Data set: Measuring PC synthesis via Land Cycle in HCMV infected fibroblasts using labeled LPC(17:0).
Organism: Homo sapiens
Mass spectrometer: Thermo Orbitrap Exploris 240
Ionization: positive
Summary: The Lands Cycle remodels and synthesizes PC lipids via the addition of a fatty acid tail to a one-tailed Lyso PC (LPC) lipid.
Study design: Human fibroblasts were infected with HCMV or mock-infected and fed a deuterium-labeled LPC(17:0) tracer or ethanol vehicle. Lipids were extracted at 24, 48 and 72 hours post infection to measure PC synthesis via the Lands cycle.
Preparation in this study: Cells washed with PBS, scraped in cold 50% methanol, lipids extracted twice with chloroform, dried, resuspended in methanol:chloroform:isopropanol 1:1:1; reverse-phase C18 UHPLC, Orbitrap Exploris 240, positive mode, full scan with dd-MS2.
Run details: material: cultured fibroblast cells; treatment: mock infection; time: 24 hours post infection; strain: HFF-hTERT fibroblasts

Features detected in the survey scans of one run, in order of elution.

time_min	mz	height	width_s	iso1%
17.00	648.5255	6.4e4	222	-
17.02	620.4941	1.1e5	464	-
17.07	453.2248	1.9e5	470	-
17.18	381.1674	6.2e5	484	-
17.18	442.2282	3.1e5	443	-
17.19	658.4102	6.6e4	96	-
17.25	535.1525	8.3e4	326	-
17.35	381.2977	7.4e4	102	-
17.36	489.2248	6.3e5	459	-
17.36	257.2668	5.3e5	814	-
17.36	469.2196	1.8e5	431	-
17.36	417.1439	7.5e4	319	-
17.36	728.6668	7.4e4	16	-
17.37	527.3196	6.7e4	93	-
17.44	526.2023	7.2e4	91	-
17.45	400.1813	4.9e5	475	-
17.54	629.5545	1.7e5	384	-
17.54	740.6764	8.9e4	48	56
17.55	935.8825	6.4e4	14	-
17.69	457.1363	1.1e5	143	-
17.69	251.1642	1.1e5	405	-
17.70	409.1622	1.8e5	434	-
17.70	484.1554	1.5e5	166	-
17.70	514.3949	7.5e4	46	-
17.73	279.1590	1.6e5	595	-
17.74	423.2139	4.6e5	562	-
17.74	418.2589	4.5e5	707	-
17.74	656.5825	3.5e5	418	-
17.74	427.1727	3.5e5	427	-
17.74	665.3084	7.5e4	137	-
17.74	551.3557	7.2e4	173	-
17.75	448.2694	1.3e5	422	-
17.75	488.3007	1.2e5	275	-
17.78	395.2260	2.7e5	466	-
17.80	382.1707	1.6e5	423	-
17.80	610.4102	1.3e5	239	41
17.81	376.2120	8.8e5	665	24
17.81	478.3163	5.9e5	489	30
17.81	520.3632	4.8e5	381	35
17.81	568.3633	4.7e5	405	38
17.81	404.2068	3.1e5	580	-
17.81	450.3578	2.5e5	402	-
17.81	490.2281	2.3e5	426	-
17.81	712.6450	1.5e5	50	-
17.81	685.6164	9.9e4	14	-
17.81	212.2009	9.4e4	88	-
17.81	506.4203	8.0e4	11	-
17.82	628.5511	3.8e5	403	-
17.82	285.2981	3.7e5	816	-
17.82	483.2717	3.2e5	500	-
17.82	600.5199	3.0e5	326	39
17.82	572.4369	1.5e5	506	-
17.82	586.4525	1.3e5	433	-
17.82	531.2717	1.3e5	384	-
17.82	572.4884	1.2e5	236	-
17.83	436.2694	7.6e5	633	28
17.83	550.3525	1.7e5	439	-
17.83	542.4262	1.4e5	391	-
17.83	657.5855	1.4e5	125	23
17.83	506.3114	7.9e4	178	-
17.84	460.3057	2.4e5	420	-
17.90	442.2947	1.3e5	222	-
17.91	683.3190	1.3e5	351	-
17.91	725.3662	1.0e5	299	-
17.94	700.6354	1.1e5	177	-
17.94	405.2103	7.7e4	354	-
17.98	464.2643	1.5e5	491	-
17.99	485.2727	1.5e5	463	-
17.99	506.3476	8.6e4	102	-
18.02	428.1761	1.0e5	349	-
18.09	662.6081	7.4e4	73	-
18.09	431.2428	6.8e4	46	-
18.10	419.2432	1.3e5	389	-
18.11	484.2691	4.7e5	640	-
18.11	466.2587	2.0e5	565	-
18.17	358.2014	8.0e5	816	-
18.17	503.3561	1.2e5	183	-
18.27	674.5050	8.9e4	164	-
18.30	399.3664	8.0e4	231	-
18.35	422.2174	1.9e5	489	-
18.41	440.3583	1.0e5	310	-
18.42	209.1172	4.8e5	562	-
18.45	526.3163	1.9e5	466	-
18.52	359.2048	2.0e5	667	-
18.53	396.3321	8.3e4	205	-
18.64	548.3582	1.1e5	98	-
18.85	554.3477	8.7e4	31	-
18.88	502.3527	3.8e5	379	-
18.88	398.3629	2.5e5	435	-
18.88	750.5588	1.2e5	14	-
18.88	461.3092	9.4e4	117	-
19.02	341.2687	7.6e4	188	-
19.05	602.4473	6.9e4	151	31
19.13	358.3681	1.0e5	381	-
19.18	484.3844	1.3e5	520	-
19.40	488.3370	9.0e4	200	-
19.69	532.3633	8.9e4	46	-
19.86	675.5534	8.3e4	222	-
20.00	225.1962	7.3e4	135	-
20.06	592.4629	1.6e5	500	-
20.06	441.2976	9.3e4	233	-
20.07	306.2769	8.1e4	219	-
20.10	278.2454	1.4e5	246	-
20.13	377.1961	9.6e4	430	-
20.13	521.4394	9.3e4	35	-
20.28	357.3184	8.0e4	187	-
20.30	470.3687	7.0e4	55	-
20.44	414.2701	1.9e5	580	-
20.44	660.4893	9.8e4	341	-
20.63	209.2012	7.6e4	145	-
20.77	516.3320	9.0e4	105	27
20.79	474.0711	1.1e5	215	31
20.89	454.3740	8.8e4	358	-
20.93	647.5222	1.3e5	500	-
20.95	535.3968	2.7e5	574	-
20.95	764.5744	2.5e5	515	-
20.95	619.4908	2.4e5	551	-
20.95	684.6137	2.1e5	26	-
20.95	616.4631	1.3e5	463	-
20.95	987.9140	9.7e4	5	78
20.95	959.8830	8.7e4	9	-
20.95	962.9087	7.6e4	6	57
20.96	410.3478	7.6e4	161	-
20.99	221.1172	7.9e4	140	-
21.07	563.4285	4.2e5	574	-
21.19	413.2663	7.0e5	583	-
21.35	498.3999	1.2e5	430	-
21.52	401.1839	8.7e4	336	-
21.53	528.4107	1.8e5	349	-
21.65	536.4002	9.6e4	500	-
21.70	214.2165	6.6e4	23	-
21.73	513.8426	9.3e4	53	-
21.76	478.3891	7.0e5	343	32
21.76	494.4113	1.7e5	399	-
21.76	630.4788	1.2e5	394	-
21.76	563.4131	8.5e4	6	-
21.76	988.9225	7.2e4	11	-
21.77	981.8673	9.8e4	5	-
21.80	704.5158	8.2e4	30	36
21.81	760.5852	3.5e5	3	44
21.81	786.6010	1.8e5	3	-
21.81	788.6160	1.7e5	3	-
21.81	758.5698	1.1e5	4	-
21.82	594.1606	3.6e5	3	33
21.82	599.1158	2.0e5	3	-
21.82	295.9566	1.3e5	41	-
21.82	577.1340	1.3e5	5	-
21.85	520.3334	9.1e4	6	-
21.85	310.0086	7.9e4	161	-
21.86	564.3590	1.1e5	5	-
21.87	445.2334	1.8e5	7	26
21.87	446.2902	6.4e4	8	-
21.87	415.1520	6.4e4	17	-
21.89	579.4025	7.6e4	20	-
21.89	608.3855	7.0e4	6	-
21.92	497.3819	9.0e4	12	36
21.92	488.8727	8.2e4	11	-
21.93	692.8352	1.1e5	13	-
21.93	556.8603	7.6e4	11	-
21.94	420.8852	9.0e4	14	-
21.94	472.9021	6.4e4	16	-
21.95	566.8889	2.5e5	12	-
21.95	760.8228	9.5e4	11	-
21.95	624.8480	7.9e4	13	-
21.95	906.8253	6.9e4	9	-
21.96	770.8514	1.9e5	9	-
21.96	540.8896	8.7e4	12	-
21.97	430.9139	4.8e5	13	7
21.97	498.9014	2.7e5	11	10
21.97	838.8390	1.6e5	9	16
21.97	362.9265	1.5e5	14	-
21.98	226.9515	4.1e5	14	-
21.98	702.8640	2.8e5	10	13
21.98	634.8765	2.1e5	11	12
21.98	608.8773	1.0e5	13	-
21.98	492.8844	6.9e4	11	-
22.04	424.8970	7.2e4	19	-
22.05	379.1308	7.9e4	18	25
22.21	812.5424	6.3e4	32	-
22.37	730.5387	8.0e4	5	53
22.37	774.6010	7.0e4	4	47
22.38	786.6013	6.5e5	3	60
22.38	732.5543	5.9e5	3	41
22.38	788.6166	4.8e5	3	45
22.38	758.5701	3.5e5	3	43
22.38	734.5699	3.1e5	3	45
22.38	703.5751	2.5e5	3	40
22.38	813.6850	1.9e5	3	47
22.38	790.5601	1.6e5	31	45
22.38	706.5388	1.6e5	3	45
22.38	746.5698	1.5e5	3	45
22.38	810.6007	1.3e5	3	52
22.38	784.5860	1.2e5	3	47
22.38	812.6166	1.0e5	3	55
22.38	782.5692	9.8e4	4	52
22.38	808.5853	7.4e4	6	71
22.38	746.6061	6.7e4	3	35
22.38	814.6332	6.7e4	4	-
22.38	744.5539	6.6e4	3	46
22.38	772.5855	6.4e4	3	-
22.38	718.5380	6.4e4	3	-
22.50	786.6011	7.0e5	3	50
22.50	732.5543	6.6e5	3	41
22.50	788.6166	4.7e5	3	49
22.50	758.5699	3.9e5	3	47
22.50	734.5700	3.3e5	3	44
22.50	703.5752	3.0e5	3	52
22.50	706.5387	1.7e5	3	-
22.50	813.6844	1.7e5	3	48
22.50	784.5855	1.6e5	3	39
22.50	746.5699	1.6e5	3	52
22.50	810.6011	1.5e5	3	52
22.50	782.5691	1.1e5	3	45
22.50	808.5849	1.1e5	3	39
22.50	730.5385	1.0e5	3	54
22.50	812.6165	9.3e4	3	-
22.50	744.5543	9.0e4	3	-
22.50	718.5379	8.7e4	3	41
22.50	774.6010	8.0e4	3	-
22.50	704.5228	7.8e4	3	44
22.50	768.5541	7.2e4	3	27
22.50	814.6324	7.1e4	3	42
22.50	772.5857	6.9e4	3	60
22.86	513.8428	9.0e4	3	-
23.21	760.5857	6.7e4	4	-
23.51	282.9050	9.3e4	110	-
23.51	214.9176	8.3e4	88	-
23.81	350.8925	9.3e4	101	-
26.48	274.2741	9.4e4	14	-
26.51	760.5851	2.8e5	4	52
26.51	732.5529	1.7e5	4	31
26.51	786.6008	1.3e5	4	-
26.51	758.5694	7.1e4	7	-
26.52	484.2690	2.0e5	83	34
26.52	489.2247	1.8e5	85	-
26.57	358.2013	4.5e5	86	22
26.57	448.2694	6.8e4	20	-
26.58	277.1798	7.9e4	23	-
26.58	464.2642	7.3e4	21	28
26.58	309.2061	6.7e4	11	-
26.60	660.4894	7.5e4	13	47
26.60	363.1568	7.2e4	9	-
26.60	848.5155	6.3e4	9	45
26.61	418.2589	2.7e5	75	28
26.61	502.3528	9.7e4	31	-
26.61	453.2248	7.7e4	16	26
26.61	371.1628	6.9e4	13	-
26.61	251.1642	6.4e4	19	-
26.61	558.4211	6.3e4	13	-
26.62	423.2139	2.2e5	14	-
26.62	221.1172	8.2e4	26	-
26.64	478.3163	2.5e5	27	-
26.64	483.2716	1.4e5	18	-
26.64	616.4631	1.1e5	16	-
26.64	299.0617	6.7e4	33	-
26.66	466.2587	1.7e5	17	28
26.66	526.3162	1.5e5	13	-
26.66	424.2176	6.4e4	26	-
26.67	572.4367	1.3e5	14	39
26.67	586.4524	1.2e5	17	-
26.67	528.4106	1.2e5	15	41
26.67	550.3526	8.0e4	14	-
26.67	479.3197	7.8e4	25	-
26.67	396.3321	6.9e4	18	-
26.69	471.2142	1.0e5	15	-
26.69	484.3844	1.0e5	16	31
26.69	531.2717	6.5e4	23	54
26.72	403.2327	1.2e5	19	-
26.72	414.2635	1.1e5	8	39
26.72	630.4787	1.1e5	14	-
26.72	504.3530	9.7e4	8	27
26.72	440.3582	9.0e4	9	-
26.72	674.5049	8.3e4	16	41
26.72	410.3477	6.4e4	18	-
26.73	574.3163	7.8e4	10	35
26.73	702.4000	7.6e4	12	67
26.75	542.4262	1.2e5	16	-
26.75	498.4000	9.8e4	18	37
26.75	425.2144	8.6e4	14	31
26.75	600.4679	6.6e4	13	-
26.76	454.3738	8.1e4	14	32
26.77	556.4419	7.1e4	16	-
26.79	658.5100	8.5e4	13	56
26.80	512.4156	8.4e4	16	30
26.81	492.3234	7.0e4	11	45
26.82	475.2971	1.5e5	8	-
26.83	497.2789	8.4e4	12	-
26.84	500.3944	2.6e5	13	-
26.84	358.3680	1.5e5	13	26
26.84	570.4575	1.5e5	16	-
26.84	614.4836	1.2e5	13	-
26.84	776.4734	6.5e4	6	-
26.85	371.1013	7.3e4	24	-
26.87	501.3980	8.4e4	13	-
26.88	526.4313	1.7e5	14	-
26.88	404.2068	1.3e5	87	-
26.88	251.0468	7.8e4	18	-
26.88	628.4991	7.2e4	13	55
26.90	482.4052	1.6e5	13	30
26.90	438.3789	1.3e5	11	-
26.91	258.2702	1.1e5	21	-
26.92	584.4731	1.0e5	13	-
26.93	540.4468	1.4e5	11	-
26.94	496.4207	1.1e5	13	38
26.97	622.5153	8.5e4	8	48
26.99	452.3946	8.0e4	14	-
27.02	278.2454	2.7e5	19	-
27.03	427.1727	8.1e4	66	-
27.05	353.2663	1.7e5	14	-
27.05	279.2487	6.4e4	13	-
27.05	835.2396	6.3e4	11	-
27.06	313.2737	1.1e5	16	20
27.07	398.3630	4.1e5	16	27
27.07	380.3523	9.4e4	16	35
27.07	420.3448	8.8e4	14	38
27.08	568.3633	7.6e4	62	-
27.11	282.2791	8.9e4	16	-
27.18	702.2140	8.0e4	6	68
27.18	520.3632	7.4e4	56	-
27.19	483.3467	1.2e5	10	-
27.19	760.5851	9.1e4	44	-
27.24	306.2768	2.8e5	14	24
27.24	359.3157	1.3e5	11	19
27.25	341.3050	1.5e5	12	-
27.27	381.2976	3.3e5	11	26
27.28	363.2530	6.3e4	13	-
27.31	310.3105	6.6e4	12	-
27.34	490.2281	6.3e4	66	-
27.36	776.2328	6.7e4	4	75
27.40	394.2225	3.8e5	93	-
27.40	400.1813	1.1e5	77	-
27.42	558.4728	1.1e5	47	-
27.42	377.2153	8.5e4	87	26
27.43	422.2174	7.2e4	62	-
27.44	790.5595	1.2e5	62	-
27.44	530.4415	1.0e5	37	-
27.44	280.1624	9.7e4	12	-
27.46	441.2248	2.8e5	87	-
27.46	415.2726	1.2e5	13	-
27.47	803.5433	1.7e5	9	58
27.48	279.1590	5.0e5	13	-
27.49	450.3578	5.9e5	13	-
27.49	429.2402	1.1e5	13	-
27.49	480.3955	7.0e4	10	-
27.54	371.3156	3.3e5	10	23
27.54	464.3733	2.7e5	15	26
27.54	435.3217	1.6e5	15	30
27.54	472.4360	1.2e5	13	33
27.54	397.3313	8.4e4	47	-
27.54	261.1485	8.3e4	9	-
27.55	451.3612	1.7e5	13	-
27.55	490.3891	8.5e4	11	-
27.55	442.2282	8.2e4	88	-
27.55	812.5417	7.6e4	55	48
27.56	376.2119	3.3e5	92	-
27.56	436.2694	2.8e5	88	-
27.56	209.1172	1.7e5	87	-
27.56	381.1674	1.6e5	80	37
27.56	312.3261	1.4e5	11	25
27.56	395.2260	1.0e5	76	-
27.56	642.5668	7.1e4	32	48
27.57	339.3451	7.3e5	9	-
27.57	399.1779	4.3e5	83	-
27.57	360.3238	3.4e5	9	-
27.57	614.5355	9.7e4	30	-
27.59	439.4622	2.6e5	8	31
27.59	437.2728	8.7e4	88	-
27.59	850.2511	6.6e4	5	60
27.60	321.3153	1.0e5	8	31
27.60	361.3271	9.3e4	8	-
27.61	340.3486	9.9e4	9	-
27.62	489.3131	2.1e5	8	39
27.74	366.3731	2.3e5	9	27
27.75	419.3157	6.1e5	13	30
27.75	520.4361	4.1e5	11	33
27.75	441.2977	2.8e5	14	32
27.76	506.4204	9.2e4	11	39
27.76	587.5079	7.2e4	13	29
27.79	586.5043	2.0e5	14	-
27.81	507.3657	1.7e5	11	35
27.82	502.4104	3.3e5	12	32
27.82	369.3000	1.4e5	22	29
27.82	341.2687	1.0e5	11	26
28.51	513.8429	2.0e5	3	-
28.51	471.7958	6.6e4	4	-
28.63	513.8428	1.4e5	4	-
